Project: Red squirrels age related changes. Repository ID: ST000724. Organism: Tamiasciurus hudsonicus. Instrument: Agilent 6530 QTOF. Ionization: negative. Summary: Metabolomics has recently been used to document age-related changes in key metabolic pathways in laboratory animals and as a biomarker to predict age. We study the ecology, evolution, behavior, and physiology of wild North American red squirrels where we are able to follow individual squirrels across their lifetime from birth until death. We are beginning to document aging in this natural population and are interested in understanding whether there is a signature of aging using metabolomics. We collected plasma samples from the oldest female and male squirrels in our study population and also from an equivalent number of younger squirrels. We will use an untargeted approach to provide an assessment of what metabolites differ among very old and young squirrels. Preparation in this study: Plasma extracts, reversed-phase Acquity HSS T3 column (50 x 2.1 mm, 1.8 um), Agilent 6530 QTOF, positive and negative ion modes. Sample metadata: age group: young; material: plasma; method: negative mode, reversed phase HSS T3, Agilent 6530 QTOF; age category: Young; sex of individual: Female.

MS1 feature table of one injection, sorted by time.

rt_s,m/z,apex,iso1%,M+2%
93,290.931,1.6e3,-,-
93,199.029,1.2e3,-,-
93,164.835,3.4e3,-,-
93,118.024,1.7e3,-,-
93,291.040,1.3e3,-,-
93,193.067,1.2e3,-,-
94,115.040,3.9e3,-,-
94,239.021,1.9e3,-,-
94,161.158,1.3e3,-,-
94,133.050,6.5e3,-,-
94,324.095,1.5e3,-,-
95,162.049,3.3e3,-,-
95,359.099,2.5e3,-,-
95,201.043,1.3e3,-,-
96,318.073,1.4e3,-,-
96,361.108,1.4e3,-,-
96,199.026,1.2e3,-,-
96,265.989,1.2e3,-,-
96,257.957,1.8e3,-,-
96,177.038,1.3e3,-,-
97,113.021,3.9e3,-,-
97,165.037,2.6e3,-,-
97,157.047,2.0e3,-,-
97,143.035,1.9e3,-,-
97,420.149,1.9e3,-,-
97,310.148,1.6e3,-,-
97,303.203,1.3e3,-,-
97,163.054,1.3e3,-,-
97,265.044,3.4e3,-,-
97,255.959,3.3e3,-,-
97,283.161,3.0e3,18,-
97,205.038,3.0e3,-,-
97,175.062,2.7e3,-,-
97,226.074,2.1e3,-,-
97,266.061,1.9e3,-,-
97,275.073,1.8e3,-,-
97,191.017,1.6e3,-,-
97,377.149,1.5e3,-,-
97,387.145,1.2e3,-,-
97,260.046,1.2e3,-,-
98,263.044,5.4e3,-,-
98,159.030,3.9e3,-,-
98,188.048,3.3e3,-,-
98,145.052,3.2e3,-,-
98,462.240,1.7e3,-,-
98,351.075,1.5e3,-,-
98,547.329,1.4e3,25,-
98,242.096,1.3e3,-,-
98,174.077,4.1e3,-,-
98,218.064,1.4e3,-,-
99,183.035,1.5e3,-,-
103,187.026,2.2e3,-,-
103,197.050,3.6e3,-,-
104,128.054,3.3e3,-,-
104,273.072,2.3e3,-,-
105,201.039,1.2e3,-,-
106,174.954,2.0e3,-,-
107,313.058,1.5e3,-,-
108,215.043,3.1e3,-,-
108,227.904,1.2e3,-,-
108,175.060,1.6e3,-,-
108,265.044,1.5e3,-,-
109,208.090,3.7e3,-,-
109,157.045,1.2e3,-,-
109,113.021,2.9e3,-,-
109,497.150,2.6e3,24,-
109,219.078,1.6e3,-,-
109,332.961,1.3e3,-,-
110,283.094,1.7e3,-,-
110,326.035,1.6e3,-,-
110,203.056,3.2e3,-,-
110,160.056,2.5e3,-,-
111,393.019,1.3e3,-,-
111,677.090,1.3e3,-,-
112,427.917,1.6e3,-,-
112,391.940,1.2e3,-,-
112,96.960,7.7e3,-,-
112,357.102,5.9e3,20,-
112,586.142,4.2e3,28,-
112,327.031,3.9e3,-,-
112,182.046,3.2e3,-,-
112,803.235,3.1e3,38,-
112,818.246,3.1e3,46,-
112,572.142,2.5e3,-,-
112,397.032,2.2e3,-,-
112,619.106,1.8e3,-,-
112,840.227,1.4e3,-,-
112,429.912,1.4e3,-,-
113,847.199,5.3e3,41,12
113,615.095,4.3e3,29,45
113,571.130,4.2e3,-,-
113,625.121,2.9e3,27,-
113,318.061,2.1e3,-,-
113,655.104,1.8e3,-,-
113,88.988,1.5e3,-,-
113,841.199,1.5e3,-,-
113,428.135,1.5e3,-,-
113,330.071,1.4e3,-,-
113,536.360,1.2e3,-,-
113,415.148,3.3e3,25,-
113,592.152,1.3e3,-,-
113,413.005,1.2e3,-,-
114,387.022,4.4e3,-,-
114,129.019,4.0e3,-,-
114,197.056,3.1e3,14,-
114,437.127,1.2e3,-,-
114,403.049,2.8e3,-,-
115,187.028,1.4e3,-,-
116,205.032,1.4e3,-,-
117,197.806,1.3e3,-,-
117,215.037,3.1e3,-,-
118,129.055,1.3e3,-,-
118,257.819,2.7e3,-,-
119,255.822,3.2e3,-,-
119,164.942,1.9e3,-,-
119,85.030,1.8e3,-,-
119,143.051,1.5e3,-,-
120,207.838,1.1e3,-,-
120,144.065,1.1e3,-,-
121,157.012,3.3e3,-,-
121,180.972,1.3e3,-,-
121,217.031,1.1e3,-,-
121,160.060,3.1e3,-,-
121,269.087,1.2e3,-,-
123,146.981,2.4e3,-,-
123,213.890,1.3e3,-,-
124,205.839,1.4e3,-,-
126,190.928,1.7e3,-,-
127,131.035,6.5e3,7,-
127,203.055,3.4e3,-,-
127,251.078,1.7e3,-,-
127,199.023,1.2e3,-,-
128,87.009,1.6e3,-,-
130,313.057,2.9e3,-,-
130,177.023,1.4e3,-,-
132,129.020,3.0e3,-,-
132,367.125,3.0e3,-,-
132,85.030,2.5e3,-,-
132,210.039,1.2e3,-,-
133,143.051,1.3e3,-,-
133,173.044,1.3e3,-,-
134,190.050,4.0e3,-,-
134,275.065,2.6e3,-,-
135,295.100,1.2e3,-,-
135,71.051,1.5e3,-,-
135,295.104,1.3e3,-,-
136,253.066,1.8e3,-,-
136,185.042,1.9e3,-,-
137,173.039,1.4e3,-,-
137,244.999,1.2e3,-,-
139,167.046,4.5e3,-,-
139,227.054,1.6e3,-,-
139,164.938,1.4e3,-,-
140,172.998,3.9e3,-,-
140,133.050,1.8e3,-,-
140,251.015,1.1e3,-,-
141,174.991,1.8e3,-,-
141,253.069,2.1e3,-,-
141,240.912,1.5e3,-,-
142,283.067,2.7e3,-,-
142,328.069,1.3e3,-,-
143,172.997,3.0e3,-,-
144,173.041,1.3e3,-,-
146,174.956,4.3e3,-,-
147,207.836,1.5e3,-,-
147,180.971,1.3e3,-,-
149,275.055,1.5e3,-,-
149,213.088,1.3e3,-,-
149,292.140,1.2e3,-,-
150,197.024,1.5e3,-,-
150,188.091,2.0e3,-,-
150,197.022,1.4e3,-,-
150,178.975,1.2e3,-,-
151,289.944,4.8e3,-,-
151,295.050,3.8e3,-,-
151,291.942,3.7e3,-,-
151,233.062,2.9e3,-,-
151,445.120,2.1e3,-,-
151,324.915,1.3e3,-,-
151,443.139,1.1e3,-,-
151,344.134,2.7e3,25,-
151,419.046,2.0e3,39,51
151,712.219,1.8e3,-,-
151,290.012,1.6e3,-,-
151,290.943,1.3e3,-,-
152,564.193,4.7e3,-,-
152,175.060,4.3e3,-,-
152,300.046,2.5e3,-,-
152,257.077,1.8e3,-,-
152,422.157,1.6e3,-,-
152,310.001,1.5e3,-,-
152,303.078,1.4e3,-,-
152,276.082,2.2e3,-,-
153,245.114,4.7e3,-,-
153,367.120,1.9e3,-,-
153,683.267,5.6e3,41,13
153,284.012,1.6e3,-,-
153,109.030,1.4e3,-,-
154,419.115,2.3e3,30,-
154,565.195,1.6e3,27,-
